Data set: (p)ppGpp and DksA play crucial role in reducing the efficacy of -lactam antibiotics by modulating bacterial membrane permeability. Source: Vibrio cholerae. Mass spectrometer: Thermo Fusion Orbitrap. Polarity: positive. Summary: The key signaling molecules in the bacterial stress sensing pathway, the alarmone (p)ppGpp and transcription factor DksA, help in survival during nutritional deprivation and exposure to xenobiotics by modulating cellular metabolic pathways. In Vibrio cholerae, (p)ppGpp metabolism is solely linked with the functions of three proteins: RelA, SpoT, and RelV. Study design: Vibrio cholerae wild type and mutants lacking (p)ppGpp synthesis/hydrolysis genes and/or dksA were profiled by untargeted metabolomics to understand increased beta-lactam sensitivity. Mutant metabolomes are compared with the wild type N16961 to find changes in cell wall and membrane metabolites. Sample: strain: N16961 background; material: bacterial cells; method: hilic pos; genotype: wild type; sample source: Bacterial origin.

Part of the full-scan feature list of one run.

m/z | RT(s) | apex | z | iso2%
488.551 | 931 | 6.4e3 | - | -
323.299 | 931 | 6.1e3 | - | -
142.035 | 933 | 2.0e4 | - | -
195.123 | 935 | 1.4e4 | - | -
380.707 | 935 | 6.7e3 | - | -
562.627 | 935 | 6.1e3 | - | -
196.952 | 937 | 1.5e4 | - | -
132.066 | 937 | 1.4e4 | - | -
141.005 | 937 | 7.2e3 | - | -
276.253 | 939 | 1.0e4 | - | -
299.258 | 939 | 6.9e3 | - | -
126.091 | 940 | 7.3e3 | - | -
546.653 | 942 | 6.3e3 | - | -
195.123 | 944 | 1.4e4 | - | -
572.677 | 946 | 6.4e3 | - | -
133.079 | 946 | 6.3e3 | - | -
270.885 | 947 | 6.8e3 | - | -
315.253 | 949 | 6.3e3 | - | -
160.097 | 949 | 6.1e3 | - | -
429.089 | 951 | 6.1e3 | - | -
185.092 | 953 | 6.1e3 | - | -
164.092 | 955 | 6.2e3 | - | -
199.206 | 956 | 1.1e4 | - | -
152.071 | 956 | 6.0e3 | - | -
378.681 | 958 | 6.4e3 | - | -
484.076 | 958 | 6.3e3 | - | -
85.101 | 960 | 2.5e4 | - | -
137.046 | 960 | 6.0e3 | - | -
294.929 | 962 | 2.3e4 | - | -
190.107 | 965 | 7.8e3 | - | -
274.827 | 965 | 7.3e3 | - | -
97.040 | 965 | 6.4e3 | - | -
212.842 | 965 | 6.1e3 | - | -
195.123 | 967 | 1.4e4 | - | -
183.138 | 967 | 7.2e3 | - | -
75.100 | 967 | 6.8e3 | - | -
355.012 | 967 | 6.5e3 | - | -
124.059 | 969 | 6.3e3 | - | -
114.055 | 972 | 8.2e3 | - | -
276.253 | 974 | 9.7e3 | - | -
326.851 | 974 | 6.6e3 | - | -
345.087 | 974 | 6.0e3 | - | -
247.227 | 978 | 2.4e4 | - | -
201.026 | 978 | 7.3e3 | - | -
537.166 | 979 | 8.1e3 | - | -
142.123 | 979 | 6.0e3 | - | -
171.102 | 981 | 7.6e3 | - | -
332.811 | 981 | 6.6e3 | - | -
217.107 | 983 | 2.6e4 | - | -
166.052 | 983 | 7.0e3 | - | -
255.243 | 985 | 6.2e3 | - | -
195.123 | 988 | 1.7e4 | - | -
183.061 | 988 | 1.5e4 | - | -
95.086 | 988 | 6.8e3 | - | -
176.093 | 988 | 6.3e3 | - | -
179.064 | 988 | 6.0e3 | - | -
253.180 | 990 | 6.3e3 | - | -
153.091 | 994 | 1.1e4 | - | -
106.086 | 994 | 7.9e3 | - | -
684.203 | 994 | 6.0e3 | - | -
274.246 | 994 | 6.0e3 | - | -
158.013 | 995 | 5.7e4 | - | -
297.240 | 995 | 8.7e3 | - | -
372.830 | 997 | 6.9e3 | - | -
87.044 | 999 | 9.3e3 | - | -
152.071 | 999 | 6.5e3 | - | -
160.097 | 1001 | 7.4e3 | - | -
133.079 | 1001 | 6.6e3 | - | -
115.088 | 1003 | 9.9e3 | - | -
283.263 | 1004 | 7.2e3 | - | -
158.081 | 1006 | 6.5e3 | - | -
155.107 | 1008 | 1.1e4 | - | -
472.577 | 1010 | 6.3e3 | - | -
97.076 | 1010 | 6.1e3 | - | -
145.097 | 1012 | 8.3e3 | - | -
176.093 | 1012 | 8.0e3 | - | -
121.101 | 1012 | 6.2e3 | - | -
180.978 | 1013 | 8.0e3 | - | -
297.240 | 1013 | 6.2e3 | - | -
151.975 | 1013 | 6.0e3 | - | -
248.186 | 1019 | 6.2e3 | - | -
186.043 | 1019 | 6.1e3 | - | -
253.216 | 1020 | 7.6e3 | - | -
283.225 | 1020 | 6.8e3 | - | -
289.141 | 1020 | 6.4e3 | - | -
380.707 | 1022 | 6.8e3 | - | -
129.066 | 1022 | 6.6e3 | - | -
79.054 | 1022 | 6.4e3 | - | -
141.114 | 1022 | 6.2e3 | - | -
309.227 | 1022 | 6.2e3 | - | -
200.023 | 1024 | 7.9e4 | - | -
297.169 | 1024 | 5.3e4 | 1 | -
199.133 | 1024 | 6.6e3 | - | -
278.952 | 1026 | 1.8e4 | - | -
195.123 | 1026 | 1.5e4 | - | -
138.920 | 1026 | 1.1e4 | - | -
436.647 | 1026 | 7.6e3 | - | -
360.717 | 1026 | 6.3e3 | - | -
159.113 | 1027 | 1.6e4 | - | -
420.319 | 1031 | 3.5e4 | - | -
